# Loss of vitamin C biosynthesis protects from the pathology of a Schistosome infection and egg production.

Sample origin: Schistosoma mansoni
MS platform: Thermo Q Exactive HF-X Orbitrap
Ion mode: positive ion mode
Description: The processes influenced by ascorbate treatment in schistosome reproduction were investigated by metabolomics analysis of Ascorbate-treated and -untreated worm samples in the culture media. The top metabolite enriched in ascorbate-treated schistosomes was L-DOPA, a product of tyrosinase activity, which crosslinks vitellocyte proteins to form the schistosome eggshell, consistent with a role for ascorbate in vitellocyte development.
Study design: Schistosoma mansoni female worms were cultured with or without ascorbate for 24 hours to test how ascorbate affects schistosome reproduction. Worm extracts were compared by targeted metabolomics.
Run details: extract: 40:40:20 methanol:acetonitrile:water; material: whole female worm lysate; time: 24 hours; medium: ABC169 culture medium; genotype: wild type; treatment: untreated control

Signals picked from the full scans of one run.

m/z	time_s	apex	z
586.992	693	6.9e5	1
545.978	693	5.8e5	-
545.966	693	5.8e5	1
563.977	693	4.7e5	1
140.001	693	1.2e5	-
779.429	693	1.1e5	-
360.218	693	1.0e5	-
583.923	693	9.3e4	-
181.028	694	1.0e6	-
152.056	694	2.5e5	-
325.160	694	2.5e5	-
199.107	694	9.7e4	-
117.102	694	9.0e4	-
315.079	694	8.7e4	-
212.152	694	7.3e4	-
602.970	694	7.0e4	-
977.652	695	1.8e5	-
857.365	695	1.5e5	-
561.953	696	1.6e5	-
857.270	696	1.2e5	-
643.942	696	1.0e5	-
206.077	696	1.0e5	-
96.063	696	1.0e5	-
167.048	696	1.0e5	-
212.100	696	9.8e4	-
204.994	696	9.1e4	-
547.965	696	8.8e4	-
857.466	697	7.0e4	-
431.084	699	8.5e4	-
120.081	699	5.5e4	-
158.081	700	9.2e4	-
239.148	700	6.6e4	-
279.092	700	5.0e4	-
252.143	701	6.3e4	-
275.977	702	1.0e5	-
224.127	702	9.4e4	-
203.060	702	8.1e4	-
193.133	702	8.0e4	-
977.707	702	7.7e4	-
152.070	702	7.2e4	-
374.903	702	7.1e4	-
194.153	702	6.5e4	-
178.122	704	8.5e4	-
90.055	706	1.5e6	-
984.963	706	1.1e5	-
170.128	707	1.3e5	-
124.039	707	1.1e5	-
926.564	707	1.0e5	-
820.804	707	1.0e5	-
101.071	707	9.3e4	-
178.058	707	6.8e4	-
452.879	708	8.3e4	-
493.176	709	2.8e5	-
405.008	709	2.0e5	-
156.072	709	1.0e5	-
360.218	709	1.0e5	-
94.929	709	5.9e4	-
221.016	710	6.6e4	-
603.021	710	6.1e4	-
118.083	711	8.6e4	-
272.017	711	8.2e4	-
70.066	712	9.7e4	-
351.936	712	7.9e4	-
97.028	712	6.8e4	-
78.956	714	1.8e5	-
156.081	714	1.8e5	-
374.902	714	1.0e5	-
128.953	715	2.6e5	-
144.927	715	2.2e5	-
375.936	715	1.3e5	-
160.901	715	1.2e5	-
430.088	715	1.2e5	-
281.967	715	1.1e5	-
193.001	716	8.9e4	-
280.983	716	6.7e4	-
234.076	717	9.1e5	-
152.047	718	1.2e5	-
129.065	718	9.5e4	-
182.081	719	8.8e4	-
250.050	721	9.1e5	-
239.105	721	4.7e5	-
923.464	721	1.2e5	-
899.487	722	1.3e5	-
136.021	723	2.2e5	-
881.236	723	2.0e5	-
369.121	723	1.3e5	-
225.382	724	2.2e5	-
837.559	724	2.1e5	-
458.346	724	1.7e5	-
692.223	724	1.3e5	-
214.090	725	7.0e5	-
464.142	725	2.5e5	-
355.069	725	2.2e5	-
82.065	725	1.9e5	-
231.091	725	1.9e5	-
157.073	725	1.3e5	-
300.470	725	1.3e5	-
147.117	726	2.1e6	-
191.076	726	1.3e6	-
169.094	726	1.0e6	-
